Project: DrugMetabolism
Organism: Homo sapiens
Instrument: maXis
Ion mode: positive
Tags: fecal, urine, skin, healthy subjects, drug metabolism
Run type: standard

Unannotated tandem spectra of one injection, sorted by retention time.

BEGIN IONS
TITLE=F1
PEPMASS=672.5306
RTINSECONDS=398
171.944 12
209.090 17
213.011 10
317.103 12
324.179 9
382.769 10
399.206 10
422.822 10
508.412 13
612.905 10
635.025 10
669.522 100
670.532 57
672.526 35
END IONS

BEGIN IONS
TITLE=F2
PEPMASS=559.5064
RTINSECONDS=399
100.105 86
136.045 86
175.102 76
175.962 71
223.883 79
328.992 91
340.883 76
354.141 100
374.900 83
389.853 88
400.744 86
419.494 86
434.227 79
442.776 98
END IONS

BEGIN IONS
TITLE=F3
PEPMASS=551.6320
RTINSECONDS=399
107.969 3
195.974 3
251.008 3
280.159 3
291.082 3
298.346 9
299.355 3
341.801 3
342.902 3
392.971 3
548.623 4
549.249 3
549.523 3
551.633 100
END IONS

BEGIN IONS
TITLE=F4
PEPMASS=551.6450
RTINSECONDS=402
80.948 56
82.945 39
170.032 41
196.867 44
262.914 41
281.258 42
298.087 57
298.346 100
299.356 74
394.883 42
412.191 43
435.767 47
511.275 43
549.076 48
END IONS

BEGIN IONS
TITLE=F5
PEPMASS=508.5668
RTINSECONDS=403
80.947 63
196.951 54
198.863 100
206.893 73
218.932 71
220.953 71
223.883 62
225.876 54
252.134 92
332.851 56
371.039 56
450.327 71
505.315 62
505.349 58
END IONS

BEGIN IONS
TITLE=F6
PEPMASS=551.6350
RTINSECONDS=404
166.971 3
281.295 2
282.977 3
298.350 3
299.909 3
367.815 2
384.008 3
391.827 2
436.187 2
525.692 3
532.016 3
549.419 3
549.598 3
551.635 100
END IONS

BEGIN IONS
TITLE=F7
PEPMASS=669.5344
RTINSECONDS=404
152.157 29
191.028 26
219.905 34
256.959 27
311.295 100
339.226 46
366.352 27
399.770 27
493.829 31
531.683 28
643.579 36
666.627 34
667.004 29
667.404 29
END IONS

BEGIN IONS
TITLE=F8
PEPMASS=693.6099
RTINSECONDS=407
80.948 5
198.861 5
414.282 6
459.040 6
547.877 6
573.931 8
575.044 6
629.008 8
629.989 5
633.981 5
634.149 5
675.602 17
676.601 10
693.614 100
END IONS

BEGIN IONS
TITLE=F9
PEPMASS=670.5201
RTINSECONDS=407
80.949 14
107.967 12
197.007 12
253.087 11
280.825 16
339.233 21
363.793 15
428.963 13
488.976 12
508.429 15
652.081 16
653.491 19
668.598 22
670.527 100
END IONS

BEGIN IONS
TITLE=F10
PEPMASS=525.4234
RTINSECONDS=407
192.047 10
194.031 13
254.020 10
271.138 12
275.124 11
293.181 12
351.175 11
440.338 10
467.193 9
507.421 10
509.405 11
522.599 100
523.409 19
523.602 48
END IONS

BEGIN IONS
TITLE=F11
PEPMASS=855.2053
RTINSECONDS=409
285.010 3
297.080 3
339.300 3
355.070 8
356.070 4
357.071 3
357.308 3
358.062 2
359.059 2
366.969 3
371.102 8
373.094 4
374.101 3
855.206 100
END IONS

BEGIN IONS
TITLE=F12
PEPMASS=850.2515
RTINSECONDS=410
223.067 19
281.047 15
355.075 100
356.073 24
357.069 16
359.027 24
371.101 81
372.101 36
373.100 19
374.102 17
429.090 16
430.090 18
445.121 29
447.115 16
END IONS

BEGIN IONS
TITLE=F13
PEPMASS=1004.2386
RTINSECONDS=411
223.062 12
246.080 12
247.934 14
281.055 15
300.065 12
355.070 12
370.794 12
375.083 12
446.115 13
514.865 14
548.874 16
766.467 12
841.739 12
1004.243 100
END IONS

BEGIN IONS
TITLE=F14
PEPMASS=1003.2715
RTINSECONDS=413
76.095 62
225.880 72
258.818 100
307.826 70
373.109 64
429.099 68
430.083 70
447.121 92
497.186 62
532.994 66
533.141 62
571.883 68
951.017 64
997.251 62
END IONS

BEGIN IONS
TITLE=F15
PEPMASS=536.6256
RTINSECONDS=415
235.027 27
249.911 30
266.844 49
281.301 34
282.279 100
284.339 43
299.307 30
301.305 30
397.791 25
422.019 25
453.811 41
471.793 26
489.800 91
534.603 62
END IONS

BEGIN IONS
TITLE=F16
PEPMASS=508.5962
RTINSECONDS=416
80.947 56
123.084 100
139.047 60
190.020 71
215.907 75
223.813 58
264.940 71
284.336 98
297.005 67
317.159 79
381.295 58
420.844 62
433.266 65
506.337 62
END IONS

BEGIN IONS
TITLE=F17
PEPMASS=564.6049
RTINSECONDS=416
80.954 10
165.927 7
190.897 10
254.817 8
281.298 24
282.272 10
294.200 8
310.315 12
400.760 11
494.764 10
508.561 9
520.596 9
561.244 7
564.609 100
END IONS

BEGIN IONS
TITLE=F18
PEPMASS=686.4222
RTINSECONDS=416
217.047 42
248.871 50
256.823 54
275.212 54
329.069 42
343.210 41
411.180 46
459.963 46
513.705 41
518.284 45
570.331 47
647.382 100
683.431 60
683.498 38
END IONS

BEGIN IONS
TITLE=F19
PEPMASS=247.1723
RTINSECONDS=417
90.978 9
117.959 4
124.088 100
125.044 14
125.090 22
148.088 8
161.966 8
165.115 7
189.108 7
201.042 6
206.141 8
END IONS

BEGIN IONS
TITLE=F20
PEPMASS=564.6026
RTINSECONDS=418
80.947 13
206.896 10
223.882 8
249.908 8
282.281 23
283.265 8
327.337 19
459.008 8
561.402 13
561.539 11
561.579 11
562.527 15
562.622 8
564.607 100
END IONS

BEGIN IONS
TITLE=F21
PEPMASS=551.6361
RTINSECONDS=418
123.119 3
126.024 3
206.895 2
267.284 3
298.346 3
356.763 2
358.770 2
382.205 2
399.212 2
445.537 2
504.298 2
507.212 2
549.350 2
551.633 100
END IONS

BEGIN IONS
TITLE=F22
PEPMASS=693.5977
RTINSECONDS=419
206.892 40
223.885 47
257.014 43
280.801 45
311.283 41
333.089 39
349.137 37
394.993 44
433.124 51
538.810 48
551.473 37
635.155 43
675.603 100
676.600 68
END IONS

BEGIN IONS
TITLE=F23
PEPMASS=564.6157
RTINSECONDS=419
113.939 44
158.963 40
213.914 64
282.277 85
299.310 100
327.340 48
330.846 86
336.986 62
361.800 45
484.977 52
561.304 41
561.416 44
561.526 41
562.478 62
END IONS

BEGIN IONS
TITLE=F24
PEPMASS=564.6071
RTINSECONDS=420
136.051 5
147.999 6
225.884 5
249.101 6
256.823 7
281.296 10
352.949 6
391.927 6
443.762 5
522.599 7
538.920 7
539.781 5
562.421 5
564.609 100
END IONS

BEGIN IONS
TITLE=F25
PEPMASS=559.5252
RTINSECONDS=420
80.950 9
82.943 8
90.978 9
107.966 7
118.972 8
148.934 7
156.998 9
196.866 15
215.971 8
265.853 7
322.807 9
413.015 10
497.408 7
559.518 100
END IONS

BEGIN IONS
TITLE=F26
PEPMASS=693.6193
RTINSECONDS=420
80.946 7
158.986 7
183.139 7
191.025 7
275.155 6
402.896 7
461.309 7
464.970 7
602.893 6
675.598 16
676.593 8
678.595 11
682.142 9
693.609 100
END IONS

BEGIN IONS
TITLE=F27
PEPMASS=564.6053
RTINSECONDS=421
80.948 23
250.172 7
282.030 7
282.279 18
284.902 7
309.323 7
310.307 8
334.162 7
458.107 7
495.833 8
499.827 8
503.388 6
521.781 6
564.606 100
END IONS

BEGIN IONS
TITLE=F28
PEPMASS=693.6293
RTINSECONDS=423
80.946 26
208.895 24
230.864 24
276.814 22
294.910 33
311.303 40
318.062 35
439.316 100
467.758 37
489.351 29
652.953 26
675.601 84
676.613 88
677.574 46
END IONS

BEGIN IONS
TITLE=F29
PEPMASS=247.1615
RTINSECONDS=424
80.948 12
124.066 3
124.088 100
125.090 7
137.990 4
206.143 10
231.025 3
END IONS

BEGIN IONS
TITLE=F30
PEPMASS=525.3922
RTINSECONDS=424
80.950 9
138.904 7
140.064 8
196.866 7
299.113 7
386.997 6
409.238 6
417.227 6
479.910 6
507.423 18
509.415 7
522.597 61
523.601 30
525.397 100
END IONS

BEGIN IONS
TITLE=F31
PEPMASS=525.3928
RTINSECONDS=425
80.947 7
216.925 7
229.161 12
231.074 7
273.133 9
294.216 12
294.950 7
399.183 12
507.431 15
522.264 7
522.601 100
523.560 11
523.602 59
525.392 41
END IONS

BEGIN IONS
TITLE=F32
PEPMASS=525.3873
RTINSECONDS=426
80.949 14
140.916 7
190.912 8
196.863 7
223.884 10
277.142 7
287.083 8
507.436 8
508.422 7
509.388 8
522.600 100
523.277 7
523.437 13
523.602 53
END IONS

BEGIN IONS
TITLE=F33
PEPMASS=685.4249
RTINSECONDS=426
100.116 100
141.980 97
176.082 63
179.000 62
208.889 52
274.272 75
281.837 52
308.870 77
437.206 62
443.191 67
503.307 60
541.754 57
641.978 52
648.864 50
END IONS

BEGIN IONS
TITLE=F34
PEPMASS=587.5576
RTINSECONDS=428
136.047 93
187.026 73
206.901 80
208.892 73
214.079 95
248.860 84
300.803 70
310.343 82
328.259 100
379.815 70
398.836 82
538.203 82
584.607 73
585.528 91
END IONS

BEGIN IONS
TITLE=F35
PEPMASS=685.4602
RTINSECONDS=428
80.948 100
82.943 49
201.080 51
216.923 66
224.936 44
268.845 45
290.827 42
441.108 46
521.239 42
572.923 51
614.078 44
620.036 42
629.552 47
640.061 44
END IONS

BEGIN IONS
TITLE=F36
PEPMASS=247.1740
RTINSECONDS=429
107.968 11
115.965 6
124.087 100
125.092 17
129.940 5
147.952 6
163.909 7
165.111 9
189.114 5
206.138 5
245.083 6
END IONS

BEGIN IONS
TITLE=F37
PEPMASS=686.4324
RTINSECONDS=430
80.946 15
198.984 14
256.946 14
263.974 17
301.810 12
327.003 13
396.120 13
497.921 13
521.913 12
548.313 12
569.316 15
569.377 18
629.553 14
686.433 100
END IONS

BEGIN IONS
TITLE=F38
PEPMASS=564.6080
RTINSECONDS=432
80.946 2
153.118 2
157.160 2
201.042 3
229.196 3
282.298 2
300.895 3
312.326 2
327.343 2
330.929 2
409.359 3
561.365 3
562.389 2
564.608 100
END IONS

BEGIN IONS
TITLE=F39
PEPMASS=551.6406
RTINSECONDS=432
196.990 2
218.919 2
266.858 3
298.350 7
307.873 2
315.209 2
353.933 2
386.987 2
424.793 2
436.972 2
510.860 3
548.626 2
549.612 3
551.637 100
END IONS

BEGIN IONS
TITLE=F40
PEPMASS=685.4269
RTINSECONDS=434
216.921 7
221.087 7
226.924 7
351.749 6
360.042 7
413.121 6
429.940 6
437.215 6
452.747 5
488.043 6
646.961 6
681.775 9
683.412 9
685.437 100
END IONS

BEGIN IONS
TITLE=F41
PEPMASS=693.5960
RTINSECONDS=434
80.948 37
216.031 42
216.920 30
225.882 29
239.110 51
243.835 31
283.265 30
311.293 30
439.312 54
458.927 38
675.611 100
676.600 70
677.610 58
690.976 41
END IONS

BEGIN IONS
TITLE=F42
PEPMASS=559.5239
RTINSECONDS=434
184.889 9
206.902 10
216.917 13
217.082 8
222.916 7
252.896 7
256.826 9
256.871 7
303.121 7
310.318 7
325.984 9
334.832 8
557.430 9
559.520 100
END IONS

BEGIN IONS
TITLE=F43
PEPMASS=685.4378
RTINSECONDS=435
107.970 8
119.959 9
254.839 7
256.945 7
394.889 7
418.991 6
433.742 7
472.813 7
477.714 7
520.156 9
569.379 7
682.404 11
682.509 9
685.430 100
END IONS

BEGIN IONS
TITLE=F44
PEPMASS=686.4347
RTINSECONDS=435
90.982 7
216.910 10
231.941 12
252.126 9
355.070 8
359.035 8
429.087 11
529.915 8
557.019 8
563.461 8
569.388 8
683.440 11
684.377 9
686.444 100
END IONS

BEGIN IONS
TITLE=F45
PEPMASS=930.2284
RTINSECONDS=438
190.079 13
283.851 12
286.993 12
327.196 12
355.239 13
372.096 20
374.086 21
383.994 13
401.799 12
431.086 14
519.154 13
681.109 13
760.828 16
930.242 100
END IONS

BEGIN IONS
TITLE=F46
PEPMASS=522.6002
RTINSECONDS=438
125.960 6
138.908 6
150.012 5
184.889 5
219.021 5
238.109 6
279.161 5
284.329 6
292.974 5
407.807 6
408.173 7
479.011 6
507.411 8
522.600 100
END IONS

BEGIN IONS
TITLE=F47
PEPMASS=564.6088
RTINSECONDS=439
80.949 7
104.982 2
157.085 2
158.957 2
270.307 2
282.282 4
310.318 2
312.325 7
313.328 4
355.983 4
522.604 3
561.525 3
562.371 3
564.610 100
END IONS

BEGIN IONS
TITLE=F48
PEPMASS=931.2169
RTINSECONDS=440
206.896 4
222.974 4
250.879 4
374.094 4
391.325 4
399.988 4
413.819 4
421.816 5
502.795 4
605.789 4
843.776 5
892.986 5
929.221 100
931.218 59
END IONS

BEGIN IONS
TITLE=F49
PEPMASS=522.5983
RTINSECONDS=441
107.966 8
137.145 7
138.910 7
147.007 8
148.938 11
178.985 8
207.098 12
216.934 7
221.923 7
278.811 9
294.937 9
330.844 8
518.802 9
522.594 100
END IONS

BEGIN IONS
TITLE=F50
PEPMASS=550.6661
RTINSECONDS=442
123.117 10
136.052 15
211.098 10
226.785 15
296.332 16
298.348 100
299.358 12
299.927 14
301.134 13
326.044 15
328.744 13
366.890 11
425.878 11
547.473 10
END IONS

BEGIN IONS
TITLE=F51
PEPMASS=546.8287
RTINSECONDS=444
90.976 14
158.955 15
188.992 14
216.919 15
226.955 18
243.945 14
256.965 20
298.353 100
337.926 14
352.904 17
360.870 18
365.057 14
502.696 15
544.550 17
END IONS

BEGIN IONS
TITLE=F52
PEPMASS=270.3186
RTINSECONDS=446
87.089 4
90.976 5
98.106 5
102.127 4
184.203 4
186.222 19
187.230 5
200.136 4
254.062 6
270.316 100
END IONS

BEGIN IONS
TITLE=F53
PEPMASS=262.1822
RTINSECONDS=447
98.050 9
110.095 7
134.071 5
147.083 7
180.993 5
189.091 13
206.895 5
222.186 7
262.185 100
END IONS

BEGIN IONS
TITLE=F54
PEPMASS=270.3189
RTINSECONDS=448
85.103 3
108.990 2
148.091 2
184.208 3
186.222 7
189.112 5
210.211 3
228.220 1
230.148 2
254.248 5
268.192 1
270.317 100
END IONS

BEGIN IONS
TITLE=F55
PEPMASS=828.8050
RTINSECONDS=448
158.962 22
216.926 38
218.917 12
226.952 100
253.879 12
284.937 14
336.064 16
362.923 19
364.932 16
424.960 11
452.010 12
506.857 14
556.858 27
787.009 13
END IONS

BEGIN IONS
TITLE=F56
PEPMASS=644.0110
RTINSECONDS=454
288.879 10
334.841 4
425.707 4
428.988 5
484.913 7
488.700 11
498.993 7
524.314 7
527.630 7
534.739 7
554.655 5
593.595 7
602.000 5
644.005 100
END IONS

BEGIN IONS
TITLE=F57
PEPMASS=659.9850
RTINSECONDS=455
152.931 10
195.976 14
258.061 10
281.785 12
350.095 12
356.906 9
381.801 11
499.233 10
537.417 15
568.725 13
573.731 11
579.190 11
596.410 16
659.990 100
END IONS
